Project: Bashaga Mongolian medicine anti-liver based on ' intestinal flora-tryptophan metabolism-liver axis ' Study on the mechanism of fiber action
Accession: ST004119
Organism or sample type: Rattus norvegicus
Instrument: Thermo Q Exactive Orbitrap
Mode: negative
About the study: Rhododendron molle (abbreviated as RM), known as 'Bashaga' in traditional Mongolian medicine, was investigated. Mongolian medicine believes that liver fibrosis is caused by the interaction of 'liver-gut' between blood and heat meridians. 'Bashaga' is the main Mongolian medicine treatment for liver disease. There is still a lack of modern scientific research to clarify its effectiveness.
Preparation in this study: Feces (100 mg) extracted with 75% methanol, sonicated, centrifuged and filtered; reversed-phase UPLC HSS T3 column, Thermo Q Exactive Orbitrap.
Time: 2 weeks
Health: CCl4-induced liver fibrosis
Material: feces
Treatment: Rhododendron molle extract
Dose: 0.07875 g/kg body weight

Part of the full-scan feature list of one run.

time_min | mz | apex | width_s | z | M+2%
4.09 | 455.174 | 1.0e5 | 19 | - | -
4.09 | 397.259 | 9.5e4 | 30 | - | -
4.09 | 373.307 | 9.5e4 | 13 | - | -
4.09 | 567.187 | 9.0e4 | 24 | - | -
4.13 | 353.233 | 5.2e5 | 15 | 1 | -
4.13 | 435.166 | 4.4e5 | 9 | - | -
4.13 | 409.259 | 4.3e5 | 11 | - | -
4.13 | 440.275 | 4.3e5 | 11 | - | -
4.13 | 316.135 | 4.1e5 | 17 | - | -
4.13 | 144.044 | 3.6e5 | 11 | - | -
4.13 | 377.281 | 3.5e5 | 9 | - | -
4.13 | 139.112 | 3.4e5 | 11 | - | -
4.13 | 523.328 | 3.3e5 | 50 | - | -
4.13 | 413.257 | 3.2e5 | 11 | - | -
4.13 | 477.286 | 2.9e5 | 37 | - | -
4.13 | 558.310 | 2.5e5 | 9 | - | -
4.13 | 847.355 | 2.5e5 | 13 | - | -
4.13 | 575.302 | 2.0e5 | 6 | - | -
4.13 | 443.174 | 2.0e5 | 13 | - | -
4.13 | 393.265 | 1.8e5 | 17 | - | -
4.13 | 309.134 | 1.7e5 | 11 | - | -
4.13 | 597.198 | 1.7e5 | 13 | - | -
4.13 | 183.102 | 1.7e5 | 9 | - | -
4.13 | 255.160 | 1.6e5 | 11 | - | -
4.13 | 467.211 | 1.3e5 | 35 | - | -
4.13 | 811.316 | 1.2e5 | 11 | - | -
4.13 | 355.213 | 1.0e5 | 24 | - | -
4.13 | 571.385 | 9.6e4 | 22 | - | -
4.13 | 461.276 | 9.1e4 | 17 | - | -
4.13 | 216.013 | 8.4e4 | 17 | - | -
4.16 | 585.235 | 4.3e5 | 13 | - | -
4.16 | 877.366 | 3.8e5 | 9 | 1 | -
4.16 | 401.254 | 3.3e5 | 13 | - | -
4.16 | 407.244 | 3.1e5 | 11 | - | -
4.16 | 411.205 | 2.7e5 | 15 | - | -
4.16 | 539.323 | 2.5e5 | 45 | - | -
4.16 | 462.285 | 2.2e5 | 6 | - | -
4.16 | 269.176 | 1.9e5 | 13 | - | -
4.16 | 940.362 | 1.8e5 | 15 | - | -
4.16 | 597.273 | 1.7e5 | 13 | - | -
4.16 | 542.316 | 1.4e5 | 15 | - | -
4.16 | 295.155 | 1.4e5 | 45 | - | -
4.16 | 265.147 | 1.2e5 | 22 | - | -
4.16 | 371.207 | 1.2e5 | 43 | - | -
4.16 | 517.282 | 1.1e5 | 35 | - | -
4.16 | 602.355 | 1.0e5 | 9 | - | -
4.16 | 339.218 | 9.3e4 | 22 | - | -
4.20 | 249.113 | 3.2e5 | 7 | - | -
4.20 | 615.235 | 2.1e5 | 9 | - | -
4.20 | 543.263 | 2.1e5 | 45 | - | -
4.20 | 359.150 | 1.6e5 | 9 | - | -
4.24 | 399.185 | 3.1e5 | 9 | - | -
4.24 | 465.286 | 1.2e5 | 41 | - | -
4.24 | 493.280 | 1.2e5 | 62 | - | -
4.24 | 441.297 | 1.1e5 | 13 | - | -
4.24 | 520.336 | 1.0e5 | 13 | - | -
4.24 | 613.228 | 1.0e5 | 6 | - | -
4.27 | 403.249 | 5.4e5 | 39 | 1 | -
4.27 | 611.345 | 5.4e5 | 15 | 1 | -
4.27 | 496.274 | 5.1e5 | 11 | 1 | -
4.27 | 459.252 | 4.6e5 | 9 | - | -
4.27 | 498.290 | 4.5e5 | 9 | 1 | -
4.27 | 373.260 | 4.5e5 | 37 | 1 | -
4.27 | 491.263 | 4.0e5 | 11 | - | -
4.27 | 486.271 | 3.8e5 | 11 | 1 | -
4.27 | 433.259 | 2.7e5 | 26 | - | -
4.27 | 466.266 | 2.1e5 | 11 | - | -
4.27 | 239.092 | 1.9e5 | 13 | - | -
4.27 | 213.113 | 1.8e5 | 17 | - | -
4.27 | 283.098 | 1.5e5 | 9 | - | -
4.27 | 316.636 | 1.3e5 | 28 | - | -
4.27 | 471.241 | 1.1e5 | 9 | - | -
4.27 | 809.301 | 9.2e4 | 11 | - | -
4.27 | 425.255 | 9.0e4 | 56 | - | -
4.27 | 360.145 | 8.9e4 | 9 | - | -
4.27 | 561.310 | 8.7e4 | 11 | - | -
4.31 | 251.129 | 4.3e5 | 11 | - | -
4.31 | 385.093 | 3.9e5 | 13 | - | -
4.31 | 435.275 | 3.6e5 | 13 | - | -
4.31 | 491.302 | 3.4e5 | 61 | 1 | -
4.31 | 449.254 | 3.0e5 | 26 | 1 | -
4.31 | 393.228 | 2.3e5 | 65 | - | -
4.31 | 445.328 | 2.2e5 | 9 | - | -
4.31 | 190.928 | 2.0e5 | 37 | - | -
4.31 | 481.281 | 1.8e5 | 9 | - | -
4.31 | 401.233 | 1.6e5 | 28 | - | -
4.31 | 539.359 | 1.6e5 | 39 | - | -
4.31 | 541.283 | 1.2e5 | 39 | - | -
4.31 | 583.219 | 1.1e5 | 9 | - | -
4.31 | 421.226 | 1.1e5 | 9 | - | -
4.31 | 832.565 | 1.1e5 | 15 | - | -
4.31 | 399.148 | 1.1e5 | 9 | - | -
4.31 | 408.224 | 9.5e4 | 9 | - | -
4.31 | 365.163 | 8.8e4 | 11 | - | -
4.31 | 159.878 | 8.8e4 | 20 | - | -
4.31 | 207.931 | 8.5e4 | 28 | - | -
4.31 | 287.186 | 8.2e4 | 15 | - | -
4.34 | 467.232 | 2.8e5 | 9 | - | -
4.34 | 519.297 | 1.7e5 | 47 | - | -
4.34 | 451.235 | 1.1e5 | 35 | - | -
4.34 | 373.223 | 8.7e4 | 32 | - | -
4.34 | 545.314 | 8.4e4 | 13 | - | -
4.38 | 347.151 | 2.2e5 | 17 | - | -
4.38 | 469.263 | 1.4e5 | 22 | - | -
4.38 | 464.218 | 1.2e5 | 9 | - | -
4.38 | 429.194 | 1.2e5 | 19 | - | -
4.38 | 311.186 | 9.7e4 | 30 | - | -
4.42 | 429.333 | 5.2e5 | 9 | - | -
4.42 | 279.160 | 4.6e5 | 9 | - | -
4.42 | 425.302 | 4.1e5 | 11 | 1 | -
4.42 | 419.244 | 3.9e5 | 56 | 1 | -
4.42 | 316.117 | 3.8e5 | 24 | 2 | -
4.42 | 551.359 | 3.4e5 | 26 | 1 | -
4.42 | 361.286 | 3.4e5 | 9 | - | -
4.42 | 501.285 | 2.7e5 | 19 | - | -
4.42 | 537.177 | 2.7e5 | 9 | - | -
4.42 | 176.825 | 2.2e5 | 35 | - | -
4.42 | 446.276 | 1.8e5 | 9 | - | -
4.42 | 328.221 | 1.7e5 | 15 | - | -
4.42 | 449.291 | 1.7e5 | 43 | - | -
4.42 | 569.369 | 1.6e5 | 45 | - | -
4.42 | 521.233 | 1.3e5 | 13 | - | -
4.42 | 415.273 | 1.3e5 | 9 | - | -
4.42 | 219.845 | 6.3e4 | 11 | - | -
4.45 | 517.098 | 4.9e5 | 9 | - | -
4.45 | 193.090 | 3.9e5 | 9 | - | -
4.45 | 216.876 | 2.7e5 | 32 | - | -
4.45 | 539.268 | 2.5e5 | 48 | - | -
4.45 | 236.096 | 2.5e5 | 9 | - | -
4.45 | 507.205 | 2.4e5 | 9 | - | -
4.45 | 244.043 | 2.4e5 | 7 | - | -
4.45 | 209.948 | 2.1e5 | 24 | - | -
4.45 | 225.113 | 2.1e5 | 11 | - | -
4.45 | 191.854 | 2.0e5 | 24 | - | -
4.45 | 201.801 | 1.9e5 | 11 | - | -
4.45 | 124.890 | 1.7e5 | 24 | - | -
4.45 | 222.829 | 1.3e5 | 24 | - | -
4.45 | 224.871 | 1.2e5 | 30 | - | -
4.45 | 507.273 | 1.1e5 | 28 | - | -
4.45 | 185.865 | 1.1e5 | 28 | - | -
4.45 | 224.826 | 1.1e5 | 22 | - | -
4.45 | 559.293 | 9.9e4 | 13 | - | -
4.45 | 101.820 | 9.3e4 | 15 | - | -
4.45 | 417.228 | 8.6e4 | 9 | - | -
4.45 | 255.822 | 8.4e4 | 17 | - | -
4.45 | 158.846 | 6.6e4 | 11 | - | -
4.45 | 443.211 | 6.1e4 | 32 | - | -
4.49 | 583.294 | 5.2e5 | 13 | - | -
4.49 | 497.349 | 4.0e5 | 11 | - | -
4.49 | 243.899 | 3.1e5 | 26 | - | -
4.49 | 455.266 | 1.8e5 | 11 | - | -
4.49 | 609.329 | 1.8e5 | 19 | - | -
4.49 | 351.181 | 1.5e5 | 17 | - | -
4.49 | 333.138 | 1.5e5 | 17 | - | -
4.49 | 245.894 | 1.3e5 | 22 | - | -
4.49 | 206.972 | 1.3e5 | 93 | - | -
4.49 | 139.872 | 1.2e5 | 22 | - | -
4.49 | 257.819 | 9.9e4 | 13 | - | -
4.49 | 605.298 | 9.0e4 | 13 | - | -
4.49 | 349.168 | 8.8e4 | 22 | - | -
4.49 | 588.336 | 6.9e4 | 13 | - | -
4.49 | 553.248 | 6.4e4 | 11 | - | -
4.49 | 212.884 | 6.3e4 | 15 | - | -
4.53 | 241.899 | 3.5e5 | 24 | - | -
4.53 | 533.311 | 3.0e5 | 41 | 1 | -
4.53 | 347.186 | 3.0e5 | 11 | - | -
4.53 | 552.317 | 2.9e5 | 9 | - | -
4.53 | 473.257 | 2.6e5 | 22 | - | -
4.53 | 503.232 | 1.9e5 | 11 | - | -
4.53 | 355.249 | 1.7e5 | 17 | - | -
4.53 | 531.298 | 1.5e5 | 43 | - | -
4.53 | 474.295 | 1.4e5 | 15 | - | -
4.53 | 506.320 | 1.3e5 | 15 | - | -
4.53 | 462.295 | 1.3e5 | 19 | - | -
4.53 | 543.298 | 9.5e4 | 26 | - | -
4.53 | 102.947 | 6.2e4 | 15 | - | -
4.56 | 519.334 | 5.3e5 | 15 | - | -
4.56 | 489.286 | 2.4e5 | 63 | 1 | -
4.56 | 433.222 | 1.4e5 | 17 | - | -
4.56 | 353.198 | 1.3e5 | 60 | - | -
4.56 | 357.228 | 1.2e5 | 30 | - | -
4.56 | 428.229 | 1.1e5 | 9 | - | -
4.56 | 465.305 | 9.3e4 | 13 | - | -
4.56 | 524.287 | 8.9e4 | 13 | - | -
4.60 | 773.519 | 3.9e5 | 13 | - | -
4.60 | 293.107 | 3.8e5 | 11 | - | -
4.60 | 448.306 | 3.2e5 | 9 | - | -
4.60 | 377.200 | 3.0e5 | 17 | - | -
4.60 | 419.211 | 2.8e5 | 11 | - | -
4.60 | 395.244 | 2.3e5 | 39 | - | -
4.60 | 462.322 | 2.3e5 | 13 | - | -
4.60 | 397.224 | 2.1e5 | 13 | - | -
4.60 | 523.364 | 1.8e5 | 30 | - | -
4.60 | 568.121 | 1.6e5 | 13 | - | -
4.60 | 471.276 | 1.5e5 | 19 | - | -
4.60 | 309.173 | 1.3e5 | 39 | - | -
4.60 | 441.195 | 1.2e5 | 17 | - | -
4.60 | 573.309 | 5.4e4 | 19 | - | -
4.60 | 557.205 | 4.9e4 | 15 | - | -
4.63 | 899.519 | 5.0e5 | 9 | 1 | -
4.63 | 465.239 | 4.7e5 | 9 | 1 | -
4.63 | 491.242 | 4.7e5 | 11 | - | -
4.63 | 134.864 | 4.4e5 | 50 | - | -
4.63 | 371.244 | 4.0e5 | 26 | 1 | -
4.63 | 915.492 | 3.7e5 | 9 | - | -
4.63 | 528.317 | 3.5e5 | 11 | - | -
4.63 | 224.803 | 3.4e5 | 39 | - | -
4.63 | 873.609 | 3.2e5 | 9 | - | -
4.63 | 493.317 | 3.2e5 | 74 | 1 | -
4.63 | 435.287 | 3.2e5 | 9 | - | -
4.63 | 361.202 | 3.1e5 | 9 | - | -
4.63 | 487.237 | 3.1e5 | 11 | - | -
4.63 | 135.970 | 2.9e5 | 15 | - | -
4.63 | 521.259 | 2.7e5 | 9 | - | -
4.63 | 958.473 | 2.4e5 | 9 | - | -
4.63 | 529.283 | 2.2e5 | 11 | - | -
4.63 | 596.192 | 2.2e5 | 9 | - | -
4.63 | 425.291 | 2.2e5 | 11 | - | -
4.63 | 525.289 | 2.1e5 | 11 | - | -
4.63 | 587.325 | 2.1e5 | 13 | - | -
4.63 | 359.208 | 2.0e5 | 15 | - | -
4.63 | 543.257 | 2.0e5 | 13 | - | -
4.63 | 427.317 | 1.9e5 | 9 | - | -
4.63 | 545.279 | 1.9e5 | 13 | - | -
4.63 | 605.225 | 1.7e5 | 11 | - | -
4.63 | 345.137 | 1.6e5 | 13 | - | -
4.63 | 417.265 | 1.6e5 | 22 | - | -
4.63 | 561.205 | 1.6e5 | 9 | - | -
4.63 | 183.138 | 1.5e5 | 9 | - | -
4.63 | 374.105 | 1.5e5 | 13 | - | -
4.63 | 473.276 | 1.3e5 | 13 | - | -
4.63 | 107.340 | 1.2e5 | 11 | - | -
4.63 | 107.342 | 9.6e4 | 11 | - | -
4.63 | 352.221 | 9.5e4 | 30 | - | -
4.63 | 451.306 | 8.0e4 | 15 | - | -
4.63 | 579.263 | 7.3e4 | 13 | - | -
4.67 | 333.090 | 4.9e5 | 9 | - | -
4.67 | 491.119 | 4.1e5 | 9 | - | -
4.67 | 279.614 | 3.3e5 | 19 | 2 | -
4.67 | 316.135 | 3.1e5 | 22 | - | -
4.67 | 431.205 | 3.1e5 | 13 | - | -
4.67 | 550.301 | 2.8e5 | 11 | - | -
4.67 | 547.294 | 2.5e5 | 13 | - | -
4.67 | 549.343 | 2.1e5 | 17 | - | -
4.67 | 468.261 | 1.9e5 | 15 | - | -
4.67 | 537.254 | 1.8e5 | 15 | - | -
4.67 | 542.316 | 1.5e5 | 15 | - | -
4.67 | 520.336 | 1.5e5 | 19 | - | -
4.67 | 417.250 | 1.3e5 | 13 | - | -
4.67 | 505.353 | 1.3e5 | 11 | - | -
4.67 | 570.199 | 1.2e5 | 6 | - | -
4.70 | 941.510 | 4.4e5 | 9 | 1 | -
4.70 | 509.348 | 2.1e5 | 41 | 1 | -
4.70 | 457.296 | 2.0e5 | 13 | - | -
4.70 | 554.323 | 1.7e5 | 17 | - | -
4.70 | 419.280 | 1.6e5 | 41 | - | -
4.70 | 508.336 | 8.0e4 | 54 | - | -
4.74 | 335.223 | 1.6e5 | 17 | - | -
4.74 | 379.249 | 1.5e5 | 9 | - | -
4.74 | 617.298 | 1.1e5 | 11 | - | -
4.74 | 216.013 | 9.1e4 | 15 | - | -
4.74 | 406.190 | 8.9e4 | 13 | - | -
4.74 | 631.278 | 6.9e4 | 9 | - | -
4.78 | 369.091 | 4.7e5 | 9 | - | -
4.78 | 535.273 | 3.8e5 | 17 | 1 | -
4.78 | 453.263 | 3.6e5 | 37 | - | -
4.78 | 459.275 | 3.1e5 | 13 | - | -
4.78 | 437.302 | 1.8e5 | 9 | - | -
4.78 | 381.174 | 1.3e5 | 15 | - | -
4.78 | 231.931 | 1.0e5 | 82 | - | -
4.78 | 483.308 | 9.8e4 | 9 | - | -
4.78 | 581.243 | 6.0e4 | 9 | - | -
4.78 | 538.346 | 5.9e4 | 24 | - | -
4.78 | 569.369 | 5.8e4 | 28 | - | -
4.78 | 427.269 | 5.5e4 | 20 | - | -
4.78 | 549.306 | 5.0e4 | 11 | - | -
4.81 | 473.291 | 4.6e5 | 37 | - | -
4.81 | 526.248 | 4.1e5 | 11 | - | -
4.81 | 211.133 | 2.6e5 | 9 | - | -
4.81 | 571.327 | 2.4e5 | 9 | - | -
4.81 | 313.097 | 2.3e5 | 9 | - | -
4.81 | 554.347 | 2.2e5 | 11 | - | -
4.81 | 482.288 | 2.1e5 | 15 | - | -
4.81 | 260.772 | 2.0e5 | 63 | - | -
4.81 | 359.280 | 1.9e5 | 17 | - | -
4.81 | 222.874 | 1.7e5 | 13 | - | -
4.81 | 233.154 | 1.6e5 | 217 | - | -
4.81 | 393.265 | 1.3e5 | 9 | - | -
4.81 | 321.171 | 1.3e5 | 26 | - | -
4.81 | 394.245 | 1.0e5 | 15 | - | -
4.81 | 287.791 | 9.9e4 | 19 | - | -
4.81 | 345.171 | 9.3e4 | 13 | - | -
4.81 | 148.967 | 5.7e4 | 11 | - | -
4.81 | 481.280 | 5.6e4 | 13 | - | -
4.85 | 543.312 | 1.6e5 | 11 | - | -
4.85 | 399.237 | 1.6e5 | 19 | - | -
4.85 | 483.206 | 1.0e5 | 17 | - | -
4.85 | 355.212 | 7.0e4 | 26 | - | -
4.89 | 257.082 | 5.1e5 | 9 | - | -
4.89 | 299.186 | 4.9e5 | 9 | - | -
4.89 | 552.319 | 2.8e5 | 11 | - | -
4.89 | 333.207 | 2.0e5 | 9 | - | -
4.89 | 379.213 | 1.4e5 | 22 | - | -
4.89 | 593.334 | 1.3e5 | 17 | - | -
4.89 | 327.181 | 9.2e4 | 17 | - | -
4.89 | 669.259 | 6.8e4 | 11 | - | -
4.89 | 395.209 | 6.6e4 | 30 | - | -
4.92 | 253.144 | 4.6e5 | 30 | - | -
4.92 | 515.301 | 4.5e5 | 28 | - | -
4.92 | 361.202 | 4.4e5 | 11 | - | -
4.92 | 537.237 | 4.2e5 | 11 | - | -
4.92 | 535.364 | 3.8e5 | 11 | - | -
4.92 | 911.500 | 2.8e5 | 9 | - | -
4.92 | 226.801 | 2.5e5 | 41 | - | -
4.92 | 465.238 | 2.3e5 | 9 | - | -
4.92 | 491.242 | 2.0e5 | 13 | - | -
4.92 | 397.167 | 1.9e5 | 13 | - | -
4.92 | 401.200 | 1.7e5 | 15 | - | -
4.92 | 612.315 | 1.6e5 | 22 | - | -
4.92 | 521.259 | 1.6e5 | 13 | - | -
4.92 | 369.138 | 1.5e5 | 11 | - | -
4.92 | 470.275 | 1.4e5 | 15 | - | -
4.92 | 557.311 | 1.3e5 | 11 | - | -
4.92 | 570.118 | 1.2e5 | 9 | - | -
4.92 | 529.338 | 1.1e5 | 43 | - | -
4.92 | 525.307 | 1.1e5 | 15 | - | -
4.92 | 417.231 | 9.8e4 | 13 | - | -
4.92 | 497.222 | 9.7e4 | 13 | - | -
4.92 | 200.849 | 9.2e4 | 26 | - | -
4.92 | 483.333 | 8.7e4 | 11 | - | -
4.92 | 506.320 | 8.1e4 | 28 | - | -
4.92 | 404.252 | 7.9e4 | 11 | - | -
4.92 | 413.255 | 7.6e4 | 15 | - | -
4.92 | 437.290 | 6.6e4 | 11 | - | -
4.92 | 441.286 | 5.5e4 | 35 | - | -
4.96 | 813.551 | 4.7e5 | 9 | - | -
4.96 | 443.257 | 3.8e5 | 17 | 1 | 30
4.96 | 551.304 | 3.2e5 | 22 | - | -
4.96 | 391.249 | 2.9e5 | 11 | - | -
4.96 | 492.258 | 2.1e5 | 11 | - | -
4.96 | 377.233 | 2.1e5 | 47 | - | -
4.96 | 262.769 | 2.1e5 | 65 | - | -
4.96 | 188.111 | 1.9e5 | 13 | - | -
4.96 | 171.833 | 1.6e5 | 71 | - | -
4.96 | 264.767 | 1.4e5 | 30 | - | -
4.96 | 559.348 | 1.2e5 | 20 | - | -
4.96 | 585.309 | 1.2e5 | 13 | - | -
4.96 | 236.078 | 1.1e5 | 13 | - | -
4.96 | 539.245 | 1.1e5 | 9 | - | -
4.96 | 397.260 | 9.4e4 | 30 | - | -
4.96 | 524.331 | 8.9e4 | 22 | - | -
4.96 | 621.197 | 7.5e4 | 9 | - | -
4.96 | 514.339 | 7.5e4 | 26 | - | -
4.96 | 415.234 | 7.3e4 | 19 | - | -
4.96 | 483.295 | 7.3e4 | 22 | - | -
4.96 | 385.169 | 7.1e4 | 11 | - | -
4.96 | 555.389 | 6.4e4 | 26 | - | -
4.96 | 515.321 | 6.3e4 | 20 | - | -
4.96 | 371.153 | 6.2e4 | 17 | - | -
4.96 | 499.272 | 5.9e4 | 17 | - | -
4.96 | 394.232 | 5.6e4 | 17 | - | -
4.99 | 473.252 | 2.7e5 | 9 | - | -
4.99 | 501.286 | 2.6e5 | 13 | 1 | -
4.99 | 293.139 | 2.2e5 | 11 | - | -
4.99 | 337.202 | 1.8e5 | 11 | - | -
4.99 | 725.460 | 1.5e5 | 9 | - | -
4.99 | 478.326 | 1.5e5 | 33 | - | -
4.99 | 550.301 | 1.1e5 | 13 | - | -
4.99 | 547.327 | 8.2e4 | 17 | - | -
4.99 | 304.914 | 8.0e4 | 28 | - | -
4.99 | 431.280 | 6.4e4 | 24 | - | -
4.99 | 252.074 | 5.7e4 | 13 | - | -
5.03 | 349.238 | 1.9e5 | 9 | - | -
5.03 | 611.345 | 1.8e5 | 24 | 1 | -
5.03 | 429.264 | 1.7e5 | 9 | - | -
5.03 | 323.153 | 1.7e5 | 9 | - | -
5.03 | 433.295 | 8.5e4 | 24 | - | -
5.03 | 381.264 | 8.2e4 | 9 | - | -
5.03 | 254.148 | 5.4e4 | 26 | - | -
5.07 | 243.899 | 4.7e5 | 28 | - | -
5.07 | 351.218 | 3.4e5 | 91 | 1 | -
5.07 | 124.890 | 3.3e5 | 45 | - | -
5.07 | 245.894 | 1.5e5 | 28 | - | -
5.07 | 241.144 | 1.4e5 | 11 | - | -
5.07 | 331.156 | 1.2e5 | 9 | - | -
5.07 | 257.819 | 1.1e5 | 30 | - | -
5.07 | 213.916 | 8.1e4 | 24 | - | -
5.07 | 289.788 | 8.0e4 | 45 | - | -
5.07 | 219.845 | 7.1e4 | 22 | - | -
5.07 | 226.869 | 7.1e4 | 19 | - | -
5.07 | 279.797 | 6.7e4 | 39 | - | -
5.07 | 511.363 | 6.6e4 | 41 | - | -
5.07 | 383.208 | 6.1e4 | 20 | - | -
5.07 | 401.233 | 5.7e4 | 11 | - | -
5.07 | 142.867 | 5.6e4 | 41 | - | -
5.07 | 240.902 | 5.2e4 | 19 | - | -
5.07 | 221.842 | 5.2e4 | 22 | - | -
5.07 | 495.279 | 4.3e4 | 17 | - | -
5.10 | 466.234 | 2.0e5 | 9 | - | -
5.10 | 428.050 | 1.4e5 | 9 | - | -
